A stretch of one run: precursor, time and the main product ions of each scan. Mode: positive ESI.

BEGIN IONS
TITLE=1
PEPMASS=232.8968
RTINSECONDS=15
81.0485 8
82.0528 7
83.0595 7
110.0715 100
121.0387 5
125.0777 4
137.0706 5
149.0750 4
153.0631 4
154.0732 10
157.1243 4
162.1027 17
166.0620 4
174.0176 4
189.1159 6
190.0950 4
207.1251 16
217.1086 11
END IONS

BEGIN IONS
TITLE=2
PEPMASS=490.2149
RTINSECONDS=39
129.1029 8
141.1020 9
144.0663 8
171.0759 26
173.0585 7
189.0867 33
199.0684 8
201.1203 7
203.1019 100
204.1062 8
215.1355 7
217.0831 28
242.1123 8
243.1224 8
244.0929 8
244.1376 8
270.1045 7
274.1405 11
END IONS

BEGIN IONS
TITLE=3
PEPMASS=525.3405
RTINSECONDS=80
101.0704 15
112.1213 15
136.0749 16
147.1193 17
157.1329 21
157.1571 15
165.0262 15
173.0979 20
195.1146 20
223.0779 14
244.1657 56
249.0978 16
283.1126 15
298.1330 14
341.2194 100
342.2132 30
343.2226 14
359.0652 14
END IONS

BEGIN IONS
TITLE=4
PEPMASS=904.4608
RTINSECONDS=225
195.1105 10
344.1907 12
404.1737 12
428.2118 26
439.2904 9
461.2723 10
463.2883 11
475.2377 10
523.2487 10
523.2787 11
527.2826 100
528.2864 41
628.2648 9
631.3433 9
674.3531 18
675.3543 16
700.3512 10
904.4622 35
END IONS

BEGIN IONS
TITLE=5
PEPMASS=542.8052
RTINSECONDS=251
116.0720 11
120.0792 18
183.1466 10
187.1068 10
195.1135 15
212.1034 12
215.1399 16
229.1531 30
230.1136 11
244.1325 12
263.1401 57
296.1998 18
311.1342 9
331.1689 10
360.1916 100
361.1925 11
362.1914 12
397.2487 10
END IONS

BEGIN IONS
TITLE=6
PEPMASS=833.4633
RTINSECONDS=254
229.1546 9
230.1115 7
243.1366 6
244.1306 9
279.1710 6
300.1924 6
307.1629 10
343.1822 5
358.1728 9
377.1753 8
404.2214 6
430.2217 6
473.2775 100
474.2766 25
475.2757 5
527.2792 9
779.4346 11
815.4571 5
END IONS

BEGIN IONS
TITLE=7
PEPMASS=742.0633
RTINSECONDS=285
132.0991 21
183.1124 18
200.1399 89
201.1416 22
228.1340 100
229.1453 23
245.1152 29
344.1875 35
360.1914 19
367.2316 20
464.2567 24
473.2751 21
474.7406 19
666.0252 35
666.3595 37
666.6932 58
668.0230 24
742.0531 18
END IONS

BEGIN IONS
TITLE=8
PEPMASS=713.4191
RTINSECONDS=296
114.0936 16
126.0557 17
181.1317 15
183.1546 17
195.1502 18
197.1688 18
227.1001 18
326.1968 30
326.2278 16
359.2324 16
366.2191 16
376.2291 18
377.2264 15
417.7464 20
473.2723 100
474.2787 22
503.2724 15
676.7902 16
END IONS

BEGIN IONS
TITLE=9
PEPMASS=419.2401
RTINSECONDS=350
107.0831 14
117.0667 12
155.9632 13
176.1294 11
184.9919 11
205.1368 11
209.9884 13
211.2318 14
244.8958 12
259.0620 13
275.1139 16
283.0409 12
284.0116 12
289.0118 12
292.2211 12
299.2497 13
417.0938 13
419.2382 100
END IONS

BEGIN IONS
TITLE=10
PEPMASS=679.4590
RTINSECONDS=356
139.1320 9
149.0116 11
183.1471 11
191.1201 9
240.0483 13
288.0494 11
379.1218 9
439.1597 10
463.0383 10
469.2832 9
476.7977 10
483.4928 11
551.1525 8
589.0388 9
605.8556 10
619.0500 9
677.2629 8
679.4604 100
END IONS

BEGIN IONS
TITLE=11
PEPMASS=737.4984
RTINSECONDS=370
160.1217 14
175.1336 13
244.0225 13
261.1151 16
323.2996 18
347.8053 12
377.2006 13
433.0903 13
437.1936 31
461.3332 13
550.2756 16
552.7453 16
555.8062 13
586.9855 14
644.1035 13
651.9880 14
701.3190 13
737.5033 100
END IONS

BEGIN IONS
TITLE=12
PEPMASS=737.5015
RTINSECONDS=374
115.9616 14
117.1097 16
120.0843 21
135.0056 16
185.0757 16
253.2566 16
277.1388 14
437.1923 48
437.2453 15
458.4808 23
502.9928 16
518.3743 14
626.2375 14
633.0364 14
652.8508 15
689.3496 15
717.5244 14
737.5035 100
END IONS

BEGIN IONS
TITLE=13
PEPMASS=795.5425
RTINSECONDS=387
140.9624 9
210.1556 10
340.9291 12
402.0958 8
423.1693 8
433.2393 10
498.9664 9
574.4393 9
575.9316 10
577.5118 10
589.5216 10
598.4800 9
651.3689 10
702.9558 8
733.5135 11
785.0018 9
792.6062 12
795.5388 100
END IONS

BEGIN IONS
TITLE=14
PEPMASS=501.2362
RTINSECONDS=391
130.9980 18
139.1083 15
168.0634 12
192.1214 16
278.0857 12
298.6957 13
317.1428 89
318.1418 13
319.1434 18
326.1384 12
335.1530 100
336.1577 62
337.1460 12
353.1633 87
354.1667 38
355.1634 20
389.6598 17
409.1895 89
END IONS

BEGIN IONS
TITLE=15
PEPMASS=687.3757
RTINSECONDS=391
149.0890 4
177.0880 3
317.1421 8
317.2392 3
323.1636 5
335.1534 27
336.1587 9
347.1746 3
353.1613 19
354.1706 8
384.4036 3
409.1887 100
410.1928 27
411.1889 8
413.2791 4
425.2032 3
595.3307 6
599.0527 3
END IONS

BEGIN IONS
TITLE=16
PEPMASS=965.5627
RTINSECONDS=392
151.0018 8
172.0320 8
178.8700 7
183.1197 7
329.9221 9
393.2227 7
409.1408 8
409.1879 100
409.2520 7
410.1861 22
412.7961 9
457.1312 11
510.2625 8
595.3384 17
596.3439 8
687.3646 8
687.5274 8
735.2403 7
END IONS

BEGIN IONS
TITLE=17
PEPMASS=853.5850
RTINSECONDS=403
117.0861 11
185.0027 11
305.1034 14
484.9362 12
498.2758 12
530.0945 11
551.5070 11
552.5252 11
573.0389 13
602.0691 11
648.0899 11
695.5327 13
763.4678 12
807.9751 15
808.9904 11
820.1470 13
849.3403 11
853.5846 100
END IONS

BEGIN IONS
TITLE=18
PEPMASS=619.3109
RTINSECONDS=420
144.0737 16
182.9482 11
206.9632 19
211.1019 11
249.0258 12
268.1519 9
282.0853 9
298.8717 12
320.2495 10
322.9840 13
364.8482 12
419.9489 11
438.0316 10
450.7795 10
467.1971 9
488.2254 13
542.9648 11
619.3099 100
END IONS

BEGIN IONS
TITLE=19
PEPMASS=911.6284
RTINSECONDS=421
117.0883 14
155.0040 16
175.1346 14
233.1745 12
342.0386 13
433.0946 12
454.2049 11
488.2256 12
576.2802 12
608.8298 12
624.9106 11
678.2675 13
680.1015 15
800.8775 15
870.9889 13
905.7202 12
907.6656 12
911.6248 100
END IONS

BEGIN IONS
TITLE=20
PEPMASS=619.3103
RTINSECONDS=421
101.1145 11
130.9984 13
158.1807 13
197.0383 12
212.8936 10
258.8234 11
295.9645 10
332.9888 10
379.9897 10
407.3299 10
465.7418 10
491.3096 12
504.9391 12
557.3118 10
557.6028 10
604.3792 11
606.2769 10
619.3116 100
END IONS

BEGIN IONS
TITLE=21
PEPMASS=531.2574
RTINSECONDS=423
123.1204 10
131.0118 9
133.0861 9
176.0739 12
181.1563 8
255.0598 8
284.6953 11
313.1984 10
318.0793 10
385.2855 8
401.2787 8
410.0511 9
411.3100 9
436.8753 8
437.1953 8
438.1893 10
512.9572 9
531.2554 100
END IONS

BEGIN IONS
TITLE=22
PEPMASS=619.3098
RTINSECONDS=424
134.0901 5
176.0659 4
265.0453 4
302.2177 4
309.1306 4
323.1444 5
324.1708 4
339.1508 5
387.3640 4
393.0028 5
396.4033 4
493.1833 5
500.3577 9
500.3898 5
529.3989 5
551.5115 4
562.3250 5
619.3080 100
END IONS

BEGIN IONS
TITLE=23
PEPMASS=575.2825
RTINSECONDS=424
117.9999 6
143.1206 8
150.0884 7
187.9970 6
242.2832 8
253.1394 7
254.1906 9
257.0766 7
266.2830 6
277.1023 6
325.9880 6
355.1020 7
388.8679 6
411.8685 7
497.3330 6
524.7802 6
525.2285 6
575.2840 100
END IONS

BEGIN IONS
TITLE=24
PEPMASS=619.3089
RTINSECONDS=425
90.9165 4
239.2295 4
245.1197 4
247.0125 4
263.0490 4
268.0897 4
301.2439 4
321.1926 5
351.9025 4
373.9602 4
482.9986 4
499.3636 13
500.3640 5
541.3441 4
558.0104 4
580.3762 4
583.2529 4
619.3088 100
END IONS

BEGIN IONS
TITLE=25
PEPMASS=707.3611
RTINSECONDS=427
175.0388 9
261.1696 7
365.1342 11
382.1353 7
409.6730 10
423.1240 7
449.3159 8
462.0591 7
534.5574 7
551.1525 9
587.4260 14
592.2467 7
606.4171 8
644.3253 7
667.4125 7
703.2928 8
705.3345 7
707.3632 100
END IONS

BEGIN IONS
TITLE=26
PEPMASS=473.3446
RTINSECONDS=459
109.1063 10
118.0926 10
121.1080 11
136.9317 13
178.0444 10
184.1652 10
203.1029 13
224.1293 9
242.8929 12
251.0481 9
280.1581 10
289.1736 14
321.1994 11
354.1171 12
366.0407 10
434.0580 12
455.2593 9
473.3400 100
END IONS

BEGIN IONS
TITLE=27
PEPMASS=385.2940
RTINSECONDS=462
62.0699 7
92.8892 9
114.0537 11
121.1018 10
125.0627 9
135.0012 9
210.1154 8
233.0381 9
253.0830 7
271.0866 12
277.7717 11
314.1848 12
324.3248 21
325.3453 7
327.0739 8
328.0881 9
366.3499 7
385.2950 100
END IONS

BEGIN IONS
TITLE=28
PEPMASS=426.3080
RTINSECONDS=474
102.0640 27
165.1663 26
177.0774 35
207.0713 40
229.0697 29
278.1618 29
281.1302 40
281.1616 28
282.1346 27
293.6870 32
299.2601 27
300.2580 32
301.1165 37
327.1443 53
365.1902 95
366.1955 100
403.1678 28
423.2983 30
END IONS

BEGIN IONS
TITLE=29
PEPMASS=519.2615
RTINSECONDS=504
109.1022 13
173.0375 11
175.0227 11
177.0880 10
219.7433 12
291.0866 10
308.1082 25
309.2036 12
366.2537 13
406.7803 12
413.4470 16
419.2434 11
479.3047 15
516.3253 13
516.3569 11
517.3396 12
517.4235 12
519.2607 100
END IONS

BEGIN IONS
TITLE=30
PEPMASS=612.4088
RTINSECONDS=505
95.0880 18
117.1054 20
186.1271 19
196.8679 19
198.8645 20
217.0614 16
229.0942 17
233.1823 30
235.2095 18
237.1066 19
245.1135 21
257.2488 20
313.2758 18
354.2597 21
358.2407 18
371.2244 18
406.2880 17
612.4034 100
END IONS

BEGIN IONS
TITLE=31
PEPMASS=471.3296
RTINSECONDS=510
137.0619 8
140.9667 10
147.0448 8
165.0869 23
182.8966 11
185.0780 11
229.2081 9
236.1337 8
251.0482 21
307.1020 15
307.1828 9
325.0406 8
325.2331 9
326.2496 12
344.2323 9
363.1702 14
433.2505 8
471.3299 100
END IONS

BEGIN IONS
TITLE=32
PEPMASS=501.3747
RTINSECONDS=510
147.0665 9
179.0749 8
195.0694 7
231.2079 9
257.0634 9
303.2168 10
329.0924 7
335.1097 7
413.1437 8
437.1820 9
451.1033 8
465.3560 9
475.2048 9
484.2176 8
498.2504 10
498.4368 8
499.4048 8
501.3737 100
END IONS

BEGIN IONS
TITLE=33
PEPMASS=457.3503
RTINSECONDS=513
138.0955 5
141.1042 8
177.1125 8
201.1647 5
229.2332 9
248.2081 6
264.2698 5
277.2155 6
295.2266 6
326.0176 10
339.2286 6
409.8750 7
411.3453 6
425.3605 5
437.2337 5
437.3418 8
454.6928 7
457.3483 100
END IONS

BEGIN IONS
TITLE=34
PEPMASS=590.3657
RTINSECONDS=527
165.0412 12
172.0660 12
178.1239 13
190.1622 19
216.1377 16
234.1511 20
262.1437 28
278.1353 16
280.1529 29
354.2232 21
414.2557 13
418.2134 13
419.2221 17
530.3458 62
531.3474 18
587.5370 22
588.3536 24
590.3616 100
END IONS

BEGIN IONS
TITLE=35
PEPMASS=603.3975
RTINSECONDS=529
121.0643 14
280.2115 14
325.2087 15
327.2202 12
330.2514 13
335.2620 13
361.2644 13
408.2213 16
409.2677 21
491.2717 15
491.3175 12
508.3613 13
509.5722 15
521.3876 13
543.3767 16
544.3672 22
577.3963 12
603.3982 100
END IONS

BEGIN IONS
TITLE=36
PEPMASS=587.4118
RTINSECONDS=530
99.1194 26
119.0778 27
217.1468 25
234.1745 26
244.1425 40
261.1857 26
262.1478 41
278.1492 27
301.2096 26
336.1958 28
391.2238 25
421.2558 100
422.2508 28
423.2631 28
530.3387 52
531.3439 35
584.8824 25
587.4149 74
END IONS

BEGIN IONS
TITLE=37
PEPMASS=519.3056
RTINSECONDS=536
162.0466 24
163.1544 15
176.1398 15
250.1468 15
262.1190 22
267.1434 15
281.1909 20
303.1635 20
344.1862 16
364.1684 17
391.2354 18
405.2340 17
416.2737 15
472.4362 15
483.3395 14
516.3276 22
517.3577 98
519.3022 100
END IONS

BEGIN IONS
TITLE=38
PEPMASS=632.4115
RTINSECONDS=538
164.9214 10
168.9900 11
246.1166 10
251.0900 10
275.2060 11
308.1449 13
367.2858 10
460.2632 30
463.2388 9
520.2892 18
536.5536 12
572.3909 31
573.3873 10
574.3528 10
574.4075 14
575.3551 17
630.4116 14
632.4099 100
END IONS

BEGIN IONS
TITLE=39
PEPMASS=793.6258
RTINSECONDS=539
164.1022 15
178.1186 29
192.1355 16
206.1532 14
221.1751 56
223.1544 12
236.1622 23
237.1647 15
250.1765 100
251.1773 16
266.1741 35
267.1749 15
362.3010 33
406.2838 15
408.3081 20
409.3007 13
664.4571 14
790.4568 15
END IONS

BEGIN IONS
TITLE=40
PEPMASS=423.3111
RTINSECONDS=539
84.0820 15
111.0432 14
123.1159 14
140.0715 14
149.0988 18
150.0884 13
153.0571 23
181.0518 21
181.0920 14
189.1627 15
191.1074 14
207.0258 21
209.1165 100
210.1168 21
237.1088 49
238.1165 13
269.9841 13
405.1804 16
END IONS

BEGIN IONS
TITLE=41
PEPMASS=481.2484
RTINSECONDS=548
95.0863 14
111.1092 14
124.0709 17
143.0853 14
147.0767 13
159.0797 15
160.0892 14
169.1041 16
207.8824 15
222.1817 15
243.1075 18
275.1869 13
276.0780 14
283.1884 15
457.1332 14
478.3260 15
479.3237 15
481.2505 100
END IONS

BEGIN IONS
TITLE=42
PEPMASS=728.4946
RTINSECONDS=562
117.0905 22
132.0992 14
179.0072 13
186.1299 23
188.1004 15
215.1434 16
233.1760 15
313.1979 14
333.1947 15
360.1993 14
383.1884 14
589.5134 24
590.5078 17
591.5362 21
685.4315 100
686.4323 52
687.4396 18
728.4930 67
END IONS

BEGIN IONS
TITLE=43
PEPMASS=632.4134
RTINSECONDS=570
175.1332 11
213.1060 11
224.1026 11
244.1351 12
248.1227 11
288.1198 12
290.1391 16
293.1731 14
308.1454 35
460.3550 19
535.3290 14
570.5141 14
572.3917 53
574.3995 16
575.3915 11
628.8412 11
630.3923 27
632.4135 100
END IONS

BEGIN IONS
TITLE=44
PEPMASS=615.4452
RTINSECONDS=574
111.0481 15
177.1092 11
207.0628 11
218.9102 10
227.1962 12
284.8135 12
294.2119 10
335.9947 14
341.2073 15
396.2643 11
397.2701 11
405.3262 10
441.3152 10
523.3824 13
526.1420 10
613.4724 13
613.5831 11
615.4443 100
END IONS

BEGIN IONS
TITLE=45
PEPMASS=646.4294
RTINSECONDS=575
137.0714 7
181.9222 6
234.1524 13
235.1582 7
236.1340 7
241.1045 14
280.1528 16
362.1564 7
459.2682 10
474.2804 12
534.2982 14
535.3027 8
584.4011 8
586.4101 11
587.4119 10
590.4033 7
644.4225 6
646.4266 100
END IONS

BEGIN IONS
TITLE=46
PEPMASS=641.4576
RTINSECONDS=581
188.1417 14
216.1373 32
218.1520 15
223.1037 14
234.1495 38
235.1295 14
244.1317 26
262.1440 38
280.1553 75
282.1529 15
298.1659 51
389.1929 15
477.3165 100
478.3230 36
584.3940 14
586.4034 19
637.5450 16
639.4286 29
END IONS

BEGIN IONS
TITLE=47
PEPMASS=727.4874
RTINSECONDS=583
147.1221 6
175.1314 7
316.2016 6
324.1735 12
361.2158 12
362.2126 6
388.2438 16
560.3921 8
561.3893 6
563.3575 8
667.4630 6
685.4346 100
685.5464 6
686.4385 35
687.4417 7
688.4352 7
725.4725 6
727.4867 21
END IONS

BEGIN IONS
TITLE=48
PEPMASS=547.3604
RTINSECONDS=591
153.0844 11
157.0850 62
171.0034 24
192.1439 12
218.9695 11
219.0578 13
220.0799 15
234.1438 14
291.1687 12
295.1135 14
302.1463 21
391.3420 12
392.0462 15
413.2660 100
414.2693 43
417.3010 11
502.3425 14
547.3610 17
END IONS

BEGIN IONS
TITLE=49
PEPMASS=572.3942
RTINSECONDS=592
160.0990 14
175.1109 17
179.1020 14
185.1163 12
202.1209 29
203.1316 12
248.1289 39
266.1331 31
317.1796 24
346.1847 17
400.2446 16
460.2647 27
461.2776 19
466.2392 13
512.3758 34
513.3733 12
570.4337 20
572.3948 100
END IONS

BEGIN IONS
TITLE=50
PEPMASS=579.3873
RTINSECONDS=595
87.0463 13
118.0863 15
187.1232 10
189.0125 11
193.0818 10
217.0908 10
245.2070 15
260.8613 10
261.1278 12
267.1598 14
327.9329 10
336.3306 10
413.2566 21
467.2598 13
469.2660 14
576.4310 19
577.3765 23
579.3887 100
END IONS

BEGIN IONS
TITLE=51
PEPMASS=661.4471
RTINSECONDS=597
95.0918 13
99.0816 14
101.1023 15
108.0852 15
177.1198 17
235.1672 16
302.3106 16
335.2201 16
353.2646 19
438.3135 20
495.2765 25
523.4666 16
607.3985 25
608.3907 21
613.4526 14
658.4233 34
659.4608 89
661.4460 100
END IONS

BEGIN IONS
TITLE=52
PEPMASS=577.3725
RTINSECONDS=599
112.1359 34
149.1327 25
182.1071 28
184.8889 28
200.8652 34
209.0068 25
237.1889 25
255.1230 25
283.1440 32
285.8096 26
297.1585 26
311.3151 24
393.1956 31
468.2752 30
575.3467 27
575.4003 63
575.4294 78
577.3731 100
END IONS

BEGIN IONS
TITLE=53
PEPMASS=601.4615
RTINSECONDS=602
115.0768 12
117.1031 11
149.1399 12
201.1188 14
231.2109 12
239.0970 10
267.1040 11
275.1562 12
278.2414 11
296.2818 11
332.2772 12
353.3429 11
396.6996 12
407.2494 10
421.2501 17
435.3177 11
597.4235 10
601.4628 100
END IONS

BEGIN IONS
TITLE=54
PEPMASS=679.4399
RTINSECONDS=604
117.0915 13
157.1372 14
179.1472 13
193.0861 16
194.0914 14
237.0786 15
239.0912 19
284.8129 20
438.2922 12
495.2684 16
505.3364 12
506.2977 14
551.3333 15
570.1210 13
619.4296 15
675.4638 14
677.4163 35
679.4379 100
END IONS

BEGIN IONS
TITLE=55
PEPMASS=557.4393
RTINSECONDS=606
154.1290 5
270.1870 6
309.1203 6
374.3065 5
383.3020 5
410.3010 5
457.2771 6
462.6919 5
472.7434 6
513.3447 6
514.4173 5
515.3242 10
517.3657 5
536.3654 5
545.5710 5
553.8580 6
555.3796 7
557.4384 100
END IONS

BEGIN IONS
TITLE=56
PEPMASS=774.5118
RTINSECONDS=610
114.0641 5
117.0919 4
274.1747 4
295.1136 5
334.1680 6
335.1639 4
345.1849 4
352.2492 5
359.1967 5
381.3347 5
600.3485 6
601.6882 4
636.4767 5
712.4714 5
714.4918 12
718.4797 10
772.4920 11
774.5127 100
END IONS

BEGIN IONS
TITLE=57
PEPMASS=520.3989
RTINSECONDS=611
149.0974 16
163.1141 11
175.0385 10
181.1271 9
190.1241 23
191.1070 47
192.1052 14
209.1122 10
232.1357 28
233.1587 11
250.1445 100
251.1514 11
278.1372 15
279.1434 9
296.1482 21
408.2763 27
409.2760 12
520.3997 58
END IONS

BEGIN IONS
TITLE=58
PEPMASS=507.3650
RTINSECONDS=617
184.8890 6
192.1077 7
201.8668 8
210.9773 7
270.3141 6
283.1161 11
299.3044 7
334.2336 7
335.1792 7
344.1368 6
393.2257 9
395.2467 14
447.3286 7
465.0461 8
485.3298 7
505.1838 7
505.3489 10
507.3640 100
END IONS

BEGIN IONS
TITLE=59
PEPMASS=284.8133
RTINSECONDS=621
146.0598 25
147.0688 7
172.0751 9
173.8308 6
174.0530 9
174.0792 6
175.0621 59
175.0842 12
176.0704 9
186.0548 100
187.0569 9
188.0717 20
189.0806 9
198.0578 6
200.0677 13
202.0865 10
203.0914 6
212.0673 6
END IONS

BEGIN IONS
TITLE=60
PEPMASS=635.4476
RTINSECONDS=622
105.0722 9
158.0202 9
209.1360 10
221.1482 9
337.9834 9
349.2518 9
362.1865 9
363.1658 9
363.1922 12
409.1808 11
497.2702 12
507.3034 12
521.3056 16
523.2847 10
523.3267 17
524.3232 10
633.4323 62
635.4500 100
END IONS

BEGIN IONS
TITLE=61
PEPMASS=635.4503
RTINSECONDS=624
95.0842 13
142.9376 13
158.9666 11
176.0700 14
241.1028 12
256.8186 12
279.0431 12
299.3047 12
380.3536 14
410.1801 15
497.2947 12
521.3101 41
523.3268 16
524.3339 13
632.3215 11
633.3717 14
633.4315 100
635.4477 92
END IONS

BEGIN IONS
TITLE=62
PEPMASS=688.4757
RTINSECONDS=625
131.0436 14
133.0906 13
190.9028 17
290.1403 19
306.1382 12
308.1496 13
576.3553 12
610.4756 14
626.4357 20
627.4388 13
628.4492 13
629.4551 13
632.4385 23
685.4379 20
685.4985 14
686.1260 13
686.4574 37
688.4778 100
END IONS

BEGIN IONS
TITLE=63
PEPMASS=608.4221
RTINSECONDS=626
99.1173 23
139.0827 25
176.0131 24
221.0453 35
282.2858 36
294.1303 28
300.1580 26
310.3273 24
312.3344 23
493.2837 42
494.2800 27
565.5718 29
604.4417 32
605.3994 43
606.3946 100
606.4650 25
606.6284 27
608.4280 85
END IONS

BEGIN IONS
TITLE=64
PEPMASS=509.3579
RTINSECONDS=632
130.0371 14
151.1469 12
164.1560 11
184.8887 30
198.8639 12
256.2609 28
283.2606 29
284.3022 15
285.1206 12
311.2865 11
318.7950 17
336.8036 13
381.7936 12
397.2326 19
398.2485 11
496.2639 11
507.3790 11
509.3585 100
END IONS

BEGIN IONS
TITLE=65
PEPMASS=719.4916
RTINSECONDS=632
86.0953 16
117.0965 17
145.0794 16
153.0912 15
157.1192 16
206.1424 17
264.1876 15
288.1935 16
528.8762 17
548.5775 17
576.8935 16
577.5174 100
578.5204 44
668.4738 19
681.8521 18
702.4788 23
717.5262 16
719.4890 70
END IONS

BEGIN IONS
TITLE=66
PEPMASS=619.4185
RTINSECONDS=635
89.0570 8
132.1038 9
158.9637 10
244.9699 10
282.1413 9
327.2054 8
412.9942 9
497.2214 10
497.3589 8
507.2901 14
509.3734 9
538.4424 14
559.5186 14
560.4330 12
617.4243 9
617.4584 9
617.5053 9
619.4204 100
END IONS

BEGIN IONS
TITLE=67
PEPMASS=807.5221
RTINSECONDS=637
132.1038 13
203.1509 13
213.1048 15
277.1548 14
293.0910 15
293.1795 13
311.1093 20
312.1011 13
342.2031 14
344.1509 14
362.1676 15
367.1862 14
375.1793 13
417.2268 13
509.3562 14
600.0162 14
720.9884 12
807.5218 100
END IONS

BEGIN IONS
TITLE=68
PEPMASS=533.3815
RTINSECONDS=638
121.0665 14
135.0125 14
162.9082 15
179.1816 13
220.1660 25
226.9550 15
252.9718 14
256.2390 14
281.2966 26
282.2772 100
336.7935 14
378.3009 23
415.8114 13
530.4147 15
530.4940 16
531.3147 23
531.3845 17
533.3759 25
END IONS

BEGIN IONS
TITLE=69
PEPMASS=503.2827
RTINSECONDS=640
84.0070 12
126.0311 13
162.9966 10
184.8873 11
200.0712 14
233.1524 13
246.1192 11
327.0182 12
439.1583 14
457.2722 26
459.3312 14
460.2562 12
460.3586 14
461.3444 10
482.4079 17
499.5199 12
500.3466 11
503.2828 100
END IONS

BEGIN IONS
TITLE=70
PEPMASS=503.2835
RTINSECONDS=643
90.9773 13
143.0889 17
156.9749 12
182.8940 15
195.1449 12
227.1063 14
230.0728 14
256.9169 12
266.0492 11
289.0991 11
411.1825 11
457.2702 13
458.2502 17
458.2777 13
458.3098 12
500.3961 12
501.3358 12
503.2784 100
END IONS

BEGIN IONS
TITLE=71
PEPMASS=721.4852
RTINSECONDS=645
95.0841 24
131.0709 17
174.0484 16
249.0741 18
267.0863 38
282.3052 15
285.0923 34
313.2720 18
494.3139 17
549.3264 17
577.5096 25
578.5154 26
579.5170 15
607.4069 15
609.3781 20
719.4012 15
719.4698 63
721.4825 100
END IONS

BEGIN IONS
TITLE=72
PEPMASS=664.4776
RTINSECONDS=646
87.0441 16
171.0274 16
184.8918 16
258.9606 17
260.1264 18
267.9759 17
363.2131 16
380.2101 25
396.2292 15
440.2328 18
497.1957 16
550.0374 15
550.3696 41
551.3676 34
552.3506 60
661.4620 18
662.4932 100
664.4803 43
END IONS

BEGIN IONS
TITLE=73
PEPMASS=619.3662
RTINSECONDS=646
100.9146 19
135.0136 18
156.1817 17
184.8864 14
205.1936 13
246.1510 15
300.8266 14
399.1311 17
415.2888 15
431.4037 17
437.0748 16
561.4366 14
573.4910 13
574.3623 15
582.3272 14
616.5683 30
616.5980 19
619.3681 100
END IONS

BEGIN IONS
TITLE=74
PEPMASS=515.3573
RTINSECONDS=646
123.1182 15
157.0823 14
175.0298 13
176.0660 15
256.2656 20
257.2647 27
274.2703 16
280.8643 18
283.2598 25
318.7852 16
432.4324 15
453.7912 14
488.7917 14
512.5004 16
512.6195 13
513.2048 14
513.4304 18
515.3555 100
END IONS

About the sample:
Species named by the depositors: Homo sapiens
Mass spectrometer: maXis
Preparation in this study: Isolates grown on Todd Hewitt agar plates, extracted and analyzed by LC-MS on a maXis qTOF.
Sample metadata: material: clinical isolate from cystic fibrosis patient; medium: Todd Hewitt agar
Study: CF Strains Todd Hewitt Agar
